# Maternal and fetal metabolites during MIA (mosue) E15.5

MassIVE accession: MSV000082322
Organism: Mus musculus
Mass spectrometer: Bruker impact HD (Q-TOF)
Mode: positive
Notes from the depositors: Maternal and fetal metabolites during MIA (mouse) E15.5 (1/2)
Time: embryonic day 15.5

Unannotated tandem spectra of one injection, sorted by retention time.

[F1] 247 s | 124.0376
90.9467 ... 1
97.1297 ... 3
99.9439 ... 2
106.0248 ... 2
113.9621 ... 13
115.9607 ... 3
124.0374 ... 100

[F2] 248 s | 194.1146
89.0584 ... 11
95.0470 ... 8
135.0374 ... 17
136.0843 ... 7
140.9563 ... 7
147.1141 ... 8
151.0380 ... 9
163.0719 ... 7
167.0048 ... 9
171.9863 ... 10
173.0954 ... 10
176.1018 ... 8
189.9775 ... 8
194.1153 ... 100

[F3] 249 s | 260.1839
85.0296 ... 39
98.9723 ... 21
116.9839 ... 20
139.9972 ... 14
158.9924 ... 30
177.0062 ... 49
182.9646 ... 12
194.0007 ... 9
195.0133 ... 14
217.9880 ... 10
228.9989 ... 11
236.0044 ... 12
247.9139 ... 11
260.1818 ... 100

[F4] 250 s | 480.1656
156.0119 ... 25
177.0568 ... 23
199.1056 ... 31
202.0572 ... 36
265.9642 ... 22
311.9281 ... 28
316.8810 ... 25
321.9603 ... 24
330.8729 ... 23
351.1156 ... 100
359.0978 ... 23
418.0971 ... 22
478.2467 ... 40
480.1604 ... 58

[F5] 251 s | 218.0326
84.9579 ... 31
95.0799 ... 36
98.9747 ... 100
107.0688 ... 32
130.0155 ... 30
150.9677 ... 36
157.9871 ... 37
160.9394 ... 37
161.0251 ... 34
183.0193 ... 42
195.9632 ... 47
196.0835 ... 42
197.0951 ... 36
200.0979 ... 40

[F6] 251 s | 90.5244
77.9971 ... 38
78.0211 ... 6
87.0030 ... 100
88.0215 ... 3

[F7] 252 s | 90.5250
77.9985 ... 21
78.9936 ... 7
79.0172 ... 12
87.0035 ... 100
88.0042 ... 11
88.0215 ... 20

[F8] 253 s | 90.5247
77.9969 ... 38
79.0176 ... 11
82.9963 ... 16
87.0023 ... 100
88.0222 ... 11

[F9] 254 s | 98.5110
77.9975 ... 25
87.0027 ... 100
96.0079 ... 46

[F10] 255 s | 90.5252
77.9982 ... 46
82.0126 ... 11
82.9971 ... 8
87.0038 ... 100
88.9984 ... 6

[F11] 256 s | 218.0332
98.9799 ... 100
132.0789 ... 34
140.0334 ... 54
145.0770 ... 50
163.0406 ... 23
177.0008 ... 50
191.9939 ... 36
194.0164 ... 39
194.9820 ... 98
195.0184 ... 30
199.0818 ... 46
200.0202 ... 36

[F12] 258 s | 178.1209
119.0270 ... 10
128.9830 ... 8
140.0008 ... 9
155.0534 ... 6
178.1192 ... 100

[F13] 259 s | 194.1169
91.0767 ... 5
110.9740 ... 10
135.0418 ... 15
137.0884 ... 8
146.0374 ... 7
151.0734 ... 6
163.0963 ... 7
170.9455 ... 10
171.9855 ... 11
174.9459 ... 8
176.1147 ... 5
177.1148 ... 6
187.9287 ... 6
194.1149 ... 100

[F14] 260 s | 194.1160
89.0568 ... 7
131.0884 ... 9
134.9402 ... 7
135.0421 ... 42
136.0068 ... 7
146.0577 ... 8
148.0001 ... 9
148.1228 ... 8
151.9642 ... 8
153.9788 ... 10
159.0224 ... 7
160.9969 ... 14
182.0591 ... 7
194.1145 ... 100

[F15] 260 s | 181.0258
98.9744 ... 100
115.0530 ... 11
116.0006 ... 9
116.9827 ... 22
140.0009 ... 42
141.0056 ... 9
141.9536 ... 13
148.0347 ... 10
151.9642 ... 9
158.0149 ... 37
168.0076 ... 9
168.0489 ... 12
176.0210 ... 12
178.1096 ... 13

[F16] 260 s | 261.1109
140.0020 ... 27
158.0129 ... 60
158.9748 ... 31
158.9993 ... 79
159.0744 ... 30
177.0075 ... 100
201.0232 ... 47
219.0184 ... 33
221.0717 ... 26
232.0626 ... 31
237.0319 ... 46
237.9957 ... 26
241.0504 ... 29
248.0415 ... 31

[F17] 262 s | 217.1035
98.9722 ... 15
132.9529 ... 14
133.9239 ... 9
133.9608 ... 8
151.9254 ... 9
155.9744 ... 29
173.9590 ... 9
174.9505 ... 19
188.0032 ... 13
192.9870 ... 8
198.0022 ... 10
204.0185 ... 16
210.9884 ... 12
217.1031 ... 100

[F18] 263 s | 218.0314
77.0021 ... 68
100.9911 ... 39
131.9731 ... 63
155.9682 ... 44
158.0123 ... 100
175.9722 ... 42
177.0040 ... 100
187.1232 ... 75
193.9847 ... 54
195.9624 ... 51
200.0667 ... 92
201.1028 ... 42
208.0793 ... 63
218.0339 ... 53

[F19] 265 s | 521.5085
203.8530 ... 11
247.9290 ... 11
251.0091 ... 12
308.0840 ... 14
398.9989 ... 11
416.2076 ... 14
484.2162 ... 17
498.4935 ... 100
498.7946 ... 12
503.2307 ... 11
507.4935 ... 64
510.0021 ... 21
518.2772 ... 13
518.7674 ... 14

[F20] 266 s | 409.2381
86.0967 ... 75
102.0544 ... 39
120.0115 ... 39
129.1033 ... 60
209.1025 ... 62
217.1365 ... 100
233.1670 ... 92
251.1507 ... 56
322.1804 ... 92
365.1737 ... 46
371.8815 ... 43
386.9844 ... 41
398.2042 ... 45
399.6562 ... 52

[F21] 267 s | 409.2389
86.1005 ... 21
129.1057 ... 19
154.8880 ... 21
217.1301 ... 20
217.9952 ... 22
243.0921 ... 20
251.1474 ... 24
262.9281 ... 24
309.2053 ... 19
322.1835 ... 33
342.6877 ... 25
384.0118 ... 22
393.2279 ... 21
409.2360 ... 100

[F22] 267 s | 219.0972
98.9707 ... 12
116.9818 ... 10
130.0767 ... 6
140.9923 ... 6
158.9939 ... 30
176.9650 ... 5
177.0059 ... 17
178.0111 ... 5
194.9211 ... 5
195.0120 ... 14
200.0895 ... 6
205.0441 ... 9
208.0007 ... 7
219.0985 ... 100

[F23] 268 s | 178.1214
98.9740 ... 12
115.0525 ... 7
119.0114 ... 11
134.9795 ... 9
140.0294 ... 12
157.0580 ... 10
158.9828 ... 8
178.1200 ... 100

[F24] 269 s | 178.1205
99.9807 ... 11
103.0028 ... 7
117.0682 ... 7
118.0277 ... 10
119.0518 ... 11
120.0425 ... 7
141.9867 ... 8
145.0087 ... 7
152.9552 ... 6
155.0288 ... 6
170.0563 ... 8
174.0524 ... 9
176.0583 ... 7
178.1221 ... 100

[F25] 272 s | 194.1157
99.9846 ... 10
103.0370 ... 6
107.0666 ... 8
136.0451 ... 5
149.0076 ... 5
152.9292 ... 5
156.9571 ... 6
159.0059 ... 6
166.9946 ... 6
171.0689 ... 8
177.0136 ... 5
181.0764 ... 6
188.9703 ... 5
194.1167 ... 100

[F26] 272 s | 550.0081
115.9576 ... 34
117.9541 ... 13
129.0967 ... 14
250.9568 ... 15
360.8736 ... 15
443.0241 ... 13
457.9381 ... 15
494.9021 ... 14
515.4483 ... 19
521.7302 ... 13
526.5073 ... 13
526.9978 ... 100
527.4915 ... 27
531.5027 ... 17

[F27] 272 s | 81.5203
76.5154 ... 17
79.0165 ... 100

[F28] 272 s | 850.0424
232.9174 ... 9
286.1430 ... 13
300.1615 ... 10
419.9403 ... 11
655.9876 ... 11
673.2285 ... 10
675.9772 ... 15
712.4061 ... 10
807.9242 ... 14
808.0007 ... 100
809.0096 ... 18
811.7830 ... 10
847.5922 ... 11
850.0531 ... 69

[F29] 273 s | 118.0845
90.9041 ... 11
98.9730 ... 14
118.0832 ... 100

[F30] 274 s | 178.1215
91.0506 ... 11
98.9701 ... 8
107.0489 ... 12
118.9227 ... 17
119.0510 ... 10
135.9201 ... 10
150.0121 ... 11
154.9229 ... 8
159.0062 ... 10
178.1243 ... 100
